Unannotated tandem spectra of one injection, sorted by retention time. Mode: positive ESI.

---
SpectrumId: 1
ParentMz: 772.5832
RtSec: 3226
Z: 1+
mass_to_charge: [184.0664,185.1383,187.1044,502.5003,567.3106,649.6168,713.6467,729.2905]
relInt: [1000,119,82,78,34,33,294,112]

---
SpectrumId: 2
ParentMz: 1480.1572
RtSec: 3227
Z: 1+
mass_to_charge: [718.6669,719.6503,720.6338,732.6201,733.6921,734.6528,735.6194,736.6731,744.6895,745.6551,746.6611,748.7034,749.7449,758.7864,759.7183,760.6649,761.6550,762.6545,774.6782,775.6771,776.6248,901.7858,902.7166,918.6823,943.6449,944.6995,1420.1929,1421.2104]
relInt: [895,1000,184,105,114,225,192,53,335,337,70,38,35,40,69,554,752,140,132,155,31,25,36,29,84,105,109,37]

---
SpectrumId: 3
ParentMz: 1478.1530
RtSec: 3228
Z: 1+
mass_to_charge: [716.6954,717.6521,718.6221,719.6907,732.6364,734.6190,735.6631,742.6188,743.6381,744.6337,748.6248,757.6954,758.6744,760.6119,761.7196,774.6626,901.8484,917.7312,927.6884,943.7308,1419.1106]
relInt: [29,29,1000,21,112,241,53,65,64,394,55,21,40,691,29,152,34,45,25,94,74]

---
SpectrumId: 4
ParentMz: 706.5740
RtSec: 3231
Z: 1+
mass_to_charge: [183.9715,184.8560,266.2382,346.2513,402.0650,420.3199,561.6513,582.7355,583.6594,608.4965,663.5623]
relInt: [567,30,1000,21,34,94,78,42,203,23,74]

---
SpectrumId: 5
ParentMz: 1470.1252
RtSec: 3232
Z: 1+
mass_to_charge: [734.6582,735.6279,736.6296,748.7722,749.6866,750.7054,761.8358,820.8185,917.6764,918.7593,1410.2170,1411.1904]
relInt: [922,1000,206,129,173,27,21,23,41,133,37,28]

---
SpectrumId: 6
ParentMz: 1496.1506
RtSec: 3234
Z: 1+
mass_to_charge: [734.6816,735.6556,736.6207,748.6841,749.6963,750.7161,760.6832,761.6658,762.6748,774.6913,775.6824,776.7007,917.7383,918.7549,943.7900,944.8198,945.8644,1436.2365,1437.2874]
relInt: [766,889,175,112,160,24,844,1000,241,141,176,23,47,61,38,85,20,79,38]

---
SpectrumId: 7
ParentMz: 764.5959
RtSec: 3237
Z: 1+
mass_to_charge: [124.9998,146.9818,184.0731,185.0767,186.0775,187.0811]
relInt: [36,34,1000,428,449,97]

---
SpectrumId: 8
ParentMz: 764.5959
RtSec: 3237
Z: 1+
mass_to_charge: [184.0677,185.0040,186.0400,187.1407,341.1963,382.3076,481.3152,482.2798,523.4941,666.6053,667.6781,705.5338,706.5525,747.6310]
relInt: [697,416,438,104,33,23,28,23,21,41,73,1000,42,31]

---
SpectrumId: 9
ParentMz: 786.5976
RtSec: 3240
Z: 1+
mass_to_charge: [184.2009,367.1697,472.2248,583.9464,727.7981,776.4237]
relInt: [1000,94,28,90,150,87]

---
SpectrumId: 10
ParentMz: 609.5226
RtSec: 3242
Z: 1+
mass_to_charge: [135.0977,145.0929,147.1201,161.0496,191.1577,199.1174,223.1087,255.1967,269.2161,279.3496,281.2233,283.2684,285.2471,287.2570,305.3079,311.1956,327.0968,363.2949,425.4527,505.7223,517.6653,519.8475,527.5552,535.7056,545.4097,553.6226,591.6566,592.4250]
relInt: [60,104,86,107,98,63,88,73,62,1000,136,57,131,72,534,76,76,87,74,69,260,55,62,162,51,61,636,63]

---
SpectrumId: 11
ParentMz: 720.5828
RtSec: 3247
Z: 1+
mass_to_charge: [183.9794,185.0195,186.1317]
relInt: [1000,228,101]

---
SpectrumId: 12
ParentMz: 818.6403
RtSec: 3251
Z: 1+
mass_to_charge: [183.9756,255.2744,552.4152,612.5286,633.9720,634.6707,635.6906,677.6395,690.0387,720.9888,759.0228,759.6526,801.8541]
relInt: [1000,63,23,27,22,129,60,46,41,30,215,725,31]

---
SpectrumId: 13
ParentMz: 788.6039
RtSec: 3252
mass_to_charge: [184.0779,184.9810,185.9792,343.3335,369.0929,402.3069,504.4982,505.3267,523.6252,524.4677,605.4700,729.3894,745.4906,770.7576]
relInt: [1000,271,90,81,25,30,20,49,20,38,29,102,170,28]

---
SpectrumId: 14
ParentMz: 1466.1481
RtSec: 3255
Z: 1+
mass_to_charge: [706.6711,707.6687,708.5695,720.6620,721.9684,747.7966,749.6642,760.7390,774.7280,886.6716,889.6693,902.5807,1406.0957,1407.4673]
relInt: [1000,43,40,176,46,62,39,521,216,43,196,39,133,95]

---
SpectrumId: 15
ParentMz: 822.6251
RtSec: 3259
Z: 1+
mass_to_charge: [184.1924,507.3575,540.6893,566.3753,568.4448,639.5771,640.5011,683.7472,749.8484,762.6149,763.6115,764.3977,810.2626,818.7589]
relInt: [89,61,20,21,27,1000,134,41,23,47,652,38,35,31]

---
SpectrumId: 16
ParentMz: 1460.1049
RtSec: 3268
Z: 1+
mass_to_charge: [682.7213,690.7080,692.7507,693.6765,706.0070,714.6945,716.6584,718.5828,729.6099,730.6552,741.7205,742.6633,744.7639,756.6585,759.5819,760.6102,768.9420,770.9131,816.9741,899.9641,901.7528,1184.3595,1401.3265]
relInt: [46,92,123,43,93,68,282,1000,78,30,48,406,685,75,27,39,344,191,62,89,122,112,68]

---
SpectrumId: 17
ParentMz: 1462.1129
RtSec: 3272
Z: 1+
mass_to_charge: [589.4386,692.7046,693.6823,694.8596,706.8395,716.8406,718.7701,732.8010,741.6728,743.7006,744.7527,745.4724,758.5441,759.1970,769.9395,770.8153,784.8462,869.9501,884.8434,901.9280,927.9553,1179.1254,1444.4388]
relInt: [84,350,112,101,186,202,1000,133,67,400,879,215,114,130,41,239,232,48,418,71,53,78,263]

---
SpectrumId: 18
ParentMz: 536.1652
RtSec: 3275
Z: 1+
mass_to_charge: [147.0655,149.0447,167.0552,221.0842,223.0635,225.0425,239.0945,281.0507,283.0293,299.0613,326.9657,341.0173,344.9762,355.0696,359.0280,415.0361]
relInt: [32,699,167,126,88,83,53,754,21,1000,77,85,348,28,141,184]

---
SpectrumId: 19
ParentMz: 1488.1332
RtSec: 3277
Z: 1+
mass_to_charge: [406.3488,706.7305,717.6058,718.7446,719.6707,720.6575,723.4545,728.6475,733.6395,744.6136,745.6306,758.9922,768.8058,769.7062,770.7026,782.5873,783.6395,794.6527,830.0233,855.6805,885.6338,902.6622,928.8384,952.1726,953.8197,970.6284,1429.1854,1441.7590]
relInt: [22,24,41,769,127,68,36,31,64,1000,204,52,152,185,583,34,22,42,24,25,31,23,24,40,51,25,54,25]

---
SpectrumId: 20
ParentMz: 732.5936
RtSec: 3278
mass_to_charge: [183.9454,247.1966,292.2454,587.5751,607.6290,608.5460,609.5976,611.8534,615.8743,634.6391,703.1180]
relInt: [371,24,64,653,172,1000,988,64,90,45,66]

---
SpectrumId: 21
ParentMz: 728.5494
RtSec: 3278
mass_to_charge: [97.1015,127.0001,146.9818,184.0731,337.2741,338.2774,339.2794,391.2779,392.2836,437.0664,504.1843,521.0595,523.5092,545.4948,587.5335,669.4830,728.5564]
relInt: [20,20,242,185,257,403,246,49,38,22,22,20,333,95,35,1000,281]

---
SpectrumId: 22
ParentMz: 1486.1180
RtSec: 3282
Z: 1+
mass_to_charge: [577.6072,603.8175,627.6544,690.6784,716.6179,718.6343,732.8895,741.0699,742.6967,743.3171,744.6436,756.7394,758.7777,760.6771,762.7367,767.8192,768.6980,770.1356,770.7753,782.7194,786.6505,794.0293,794.7499,809.0627,901.3466,925.4784,951.9465,953.5575]
relInt: [101,60,474,62,207,537,93,96,514,48,393,110,44,155,56,114,1000,92,237,318,61,38,66,63,69,233,135,42]

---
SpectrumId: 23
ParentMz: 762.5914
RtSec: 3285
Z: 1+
mass_to_charge: [184.0170,185.0088,186.0156,378.2733,385.2610]
relInt: [1000,242,106,135,40]

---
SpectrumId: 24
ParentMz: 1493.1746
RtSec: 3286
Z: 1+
mass_to_charge: [706.6421,707.6868,708.6853,720.7697,721.7435,732.7241,733.6663,734.6302,746.7941,747.8031,748.7969,760.6591,761.6844,762.5975,774.6877,775.7057,786.7429,787.7166,788.7422,800.8844,801.8289,916.9241,917.7714,943.8180,944.7483,970.9209,1434.2327,1435.2402]
relInt: [395,276,46,26,24,229,277,785,42,50,180,1000,206,62,155,49,229,323,96,37,59,23,54,127,76,41,61,57]

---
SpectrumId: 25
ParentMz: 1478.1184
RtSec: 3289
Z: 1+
mass_to_charge: [691.9872,692.7107,706.7803,716.6445,718.5867,732.7568,733.8027,734.7286,744.7701,745.8242,748.3667,759.7076,760.7679,761.7258,770.7395,771.7673,774.7895,786.6943,787.9025,800.7407,803.8799,901.7926,943.7683,1419.2469]
relInt: [30,227,76,21,1000,133,41,74,106,27,24,22,909,26,21,35,114,214,27,44,22,25,141,77]

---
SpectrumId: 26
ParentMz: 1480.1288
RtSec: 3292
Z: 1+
mass_to_charge: [692.5978,693.6482,694.7074,718.6281,719.6553,720.7040,732.7537,733.6389,734.6465,735.6666,744.7390,745.8032,746.8140,760.7057,761.6360,762.6445,774.6353,775.6674,786.7222,787.7822,788.6915,801.7670,943.8046,944.7783,945.8135,970.7073,1420.1459,1421.2555]
relInt: [379,292,77,1000,952,240,119,152,110,52,79,152,41,733,815,211,160,119,246,312,61,52,98,108,41,49,132,47]

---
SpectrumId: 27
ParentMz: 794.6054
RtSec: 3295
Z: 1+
mass_to_charge: [184.0416,653.6777,735.5573]
relInt: [1000,156,113]

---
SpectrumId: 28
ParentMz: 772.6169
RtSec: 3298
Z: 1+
mass_to_charge: [184.0136,185.1191,186.0869,414.2961,488.4851,492.6974,507.5026,508.4008,510.4384,522.2791,631.7066,649.6609,653.6034,713.4916,729.6068]
relInt: [1000,168,142,22,26,27,23,51,26,27,22,47,23,23,337]

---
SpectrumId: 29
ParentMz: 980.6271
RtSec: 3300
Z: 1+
mass_to_charge: [448.2061,698.4015,920.9138,949.9135]
relInt: [183,433,487,1000]

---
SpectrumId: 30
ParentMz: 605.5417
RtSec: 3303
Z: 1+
mass_to_charge: [135.1277,136.1194,137.1194,149.1517,150.1606,151.1624,153.1244,163.1355,164.1639,165.1735,177.1734,247.2674,248.2834,249.2928,265.3047,266.2850,267.2604,304.2884,321.3292,322.3273,323.3172,529.6632,530.6270,531.5991,548.6132]
relInt: [74,37,26,70,28,40,27,47,21,40,26,199,172,24,1000,926,138,25,166,206,55,24,241,88,54]

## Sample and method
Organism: Homo sapiens
Mass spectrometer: LTQ Orbitrap Velos
Study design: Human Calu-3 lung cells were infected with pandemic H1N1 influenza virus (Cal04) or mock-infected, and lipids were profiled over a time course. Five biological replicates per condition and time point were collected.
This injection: treatment: mock infection; method: lipidomics LC-MS/MS, positive mode, C18 column, LTQ Orbitrap Velos; material: cultured lung cells, lipid extract; strain: Calu-3; time: 36 h; extract: MPLEx chloroform/methanol, organic phase (lipids)
Project: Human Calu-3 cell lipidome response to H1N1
